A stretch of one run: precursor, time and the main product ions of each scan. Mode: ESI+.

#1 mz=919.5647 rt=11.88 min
362.1556; 59 | 380.1682; 31 | 503.2420; 56 | 551.2585; 46 | 552.2642; 43
639.2818; 71 | 917.5490; 53 | 917.5734; 63 | 917.7176; 50 | 919.5552; 100

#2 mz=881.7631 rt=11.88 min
247.1275; 57 | 315.2404; 57 | 491.3235; 56 | 573.4869; 71 | 611.4866; 59
755.5899; 67 | 797.6306; 100 | 798.6617; 81 | 867.7056; 85 | 879.7692; 72

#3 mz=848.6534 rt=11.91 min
189.1677; 14 | 204.0254; 13 | 363.1358; 14 | 439.3084; 14 | 512.2360; 15
785.5737; 27 | 807.9879; 27 | 845.6038; 31 | 846.6486; 28 | 848.6514; 100

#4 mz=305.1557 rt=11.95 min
217.1058; 9 | 224.8630; 9 | 235.8965; 8 | 261.2390; 5 | 282.8978; 6
305.1562; 100

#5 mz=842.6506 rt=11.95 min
236.0992; 11 | 253.1477; 13 | 318.1436; 13 | 369.1675; 12 | 381.2297; 23
445.3722; 12 | 769.5869; 13 | 839.6472; 16 | 840.6301; 33 | 842.6469; 100

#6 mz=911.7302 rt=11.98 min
461.3622; 9 | 599.5006; 9 | 781.5998; 17 | 823.6419; 100 | 824.6440; 59
825.6482; 18 | 893.7174; 52 | 894.7195; 23 | 909.5444; 30 | 911.7280; 61

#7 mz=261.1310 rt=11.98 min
184.1028; 10 | 206.1153; 5 | 219.1266; 9 | 238.8887; 7 | 261.1298; 100

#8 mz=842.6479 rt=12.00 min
234.1859; 4 | 235.0854; 4 | 245.0969; 3 | 589.3428; 4 | 628.5244; 3
730.5175; 4 | 756.5042; 4 | 791.6968; 4 | 840.6252; 5 | 842.6472; 100

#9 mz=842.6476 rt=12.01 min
177.1470; 2 | 298.0893; 2 | 337.1476; 3 | 450.2278; 2 | 496.3198; 3
730.5204; 8 | 731.5363; 2 | 734.5216; 2 | 840.6334; 8 | 842.6475; 100

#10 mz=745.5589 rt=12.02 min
221.0463; 2 | 241.0688; 2 | 492.3714; 3 | 521.3093; 2 | 633.4346; 21
634.4371; 7 | 742.4258; 2 | 743.4604; 2 | 743.6055; 4 | 745.5592; 100

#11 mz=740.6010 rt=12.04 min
193.0521; 5 | 221.0448; 42 | 225.1637; 5 | 239.0554; 100 | 257.0686; 16
310.2921; 4 | 373.2608; 5 | 474.3776; 4 | 633.4225; 5 | 640.4903; 4

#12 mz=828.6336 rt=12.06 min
211.0817; 4 | 368.2064; 7 | 391.2792; 28 | 392.2834; 5 | 480.3331; 6
498.3420; 4 | 574.7926; 4 | 575.4274; 7 | 716.5005; 8 | 828.6343; 100

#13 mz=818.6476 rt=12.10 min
313.2742; 32 | 335.2545; 15 | 353.2652; 36 | 579.2853; 18 | 591.4960; 100
592.4958; 34 | 706.5264; 20 | 707.5229; 28 | 815.0603; 19 | 818.6439; 61

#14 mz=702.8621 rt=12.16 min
189.1275; 17 | 226.9547; 100 | 227.9516; 17 | 280.8896; 18 | 387.1215; 19
427.8875; 17 | 487.0255; 19 | 494.7600; 16 | 575.7330; 17 | 582.7809; 19

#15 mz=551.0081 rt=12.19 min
212.8947; 56 | 215.9026; 56 | 266.9848; 57 | 287.1897; 55 | 376.4615; 68
424.9886; 100 | 470.4682; 52 | 471.9850; 67 | 472.9818; 56 | 545.9540; 95

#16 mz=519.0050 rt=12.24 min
188.9194; 31 | 214.9176; 29 | 232.9298; 23 | 383.0468; 25 | 395.4880; 100
424.4774; 96 | 433.4798; 38 | 433.9857; 25 | 442.4976; 36 | 451.4885; 50

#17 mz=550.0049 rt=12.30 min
222.9697; 68 | 272.9913; 55 | 410.2808; 62 | 423.4619; 89 | 428.1973; 79
453.9460; 100 | 463.2037; 64 | 485.3481; 66 | 528.9940; 58 | 545.9426; 60

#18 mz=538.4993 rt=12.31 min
232.9340; 58 | 249.0029; 62 | 380.0353; 86 | 386.4753; 100 | 424.4815; 87
434.2304; 60 | 441.4862; 61 | 442.4763; 64 | 459.1801; 60 | 486.6670; 68

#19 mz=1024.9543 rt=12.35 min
891.5529; 14 | 983.9429; 23 | 984.9203; 12 | 985.9121; 25 | 1001.9428; 100
1002.9504; 27 | 1003.9437; 21 | 1005.9583; 33 | 1011.9456; 41 | 1013.9370; 19

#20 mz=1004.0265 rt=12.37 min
674.7234; 10 | 861.6349; 7 | 909.3720; 8 | 921.9980; 10 | 925.5146; 8
943.9880; 100 | 945.0006; 21 | 946.0039; 7 | 983.9437; 8 | 1001.9349; 8

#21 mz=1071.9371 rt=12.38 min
238.9313; 18 | 415.3758; 17 | 921.9998; 37 | 923.0104; 21 | 1011.8880; 72
1027.9131; 21 | 1029.9088; 100 | 1030.9258; 22 | 1031.9110; 34 | 1047.9257; 53

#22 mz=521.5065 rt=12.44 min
304.9236; 26 | 321.3893; 34 | 337.2741; 25 | 395.4807; 49 | 401.3226; 30
404.4861; 26 | 424.4760; 100 | 433.9471; 29 | 454.9363; 33 | 482.8646; 27

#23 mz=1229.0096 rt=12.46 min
305.2418; 15 | 308.0667; 16 | 675.6113; 15 | 870.8531; 24 | 922.0151; 48
923.0036; 16 | 944.0062; 24 | 995.6100; 20 | 1016.2785; 16 | 1229.0197; 100

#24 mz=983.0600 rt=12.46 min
424.4981; 15 | 452.4836; 13 | 502.3067; 14 | 679.7351; 12 | 824.5746; 12
826.7250; 12 | 922.0175; 100 | 924.0149; 14 | 934.3130; 19 | 943.9955; 23

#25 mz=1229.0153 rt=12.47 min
306.2504; 11 | 394.0012; 11 | 922.0111; 28 | 923.0156; 14 | 943.9991; 15
999.4778; 12 | 1019.9173; 12 | 1052.9922; 14 | 1098.2131; 12 | 1229.0171; 100

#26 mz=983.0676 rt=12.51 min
297.9325; 12 | 355.0729; 17 | 513.0582; 11 | 730.1626; 12 | 753.0723; 11
922.0145; 100 | 922.2055; 11 | 923.0213; 29 | 943.9771; 22 | 944.0474; 12

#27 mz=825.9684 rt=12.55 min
406.9031; 9 | 529.0361; 9 | 555.6683; 9 | 557.7061; 9 | 578.8087; 11
608.6270; 12 | 632.5676; 9 | 677.9677; 9 | 682.1653; 10 | 825.9664; 100

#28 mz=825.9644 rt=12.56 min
480.9121; 11 | 500.2084; 13 | 513.9402; 11 | 576.6321; 13 | 590.2465; 11
640.8199; 14 | 642.6721; 13 | 721.5687; 11 | 770.9288; 12 | 825.9636; 100

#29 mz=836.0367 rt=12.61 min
301.0851; 15 | 555.8960; 13 | 565.0337; 14 | 597.6130; 13 | 619.4197; 15
628.9077; 12 | 646.8099; 15 | 808.0039; 100 | 808.9987; 12 | 836.0329; 26

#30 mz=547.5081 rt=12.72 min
244.9423; 82 | 350.9443; 68 | 397.9377; 82 | 424.4715; 82 | 427.9796; 60
449.9576; 79 | 462.9044; 78 | 464.8787; 66 | 480.0817; 71 | 484.0955; 100

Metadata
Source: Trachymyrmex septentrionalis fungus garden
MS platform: maXis
Method: C18 reversed phase, ESI, maXis Q-TOF
Material: fungus garden
Extract: dichloromethane/methanol
Dataset: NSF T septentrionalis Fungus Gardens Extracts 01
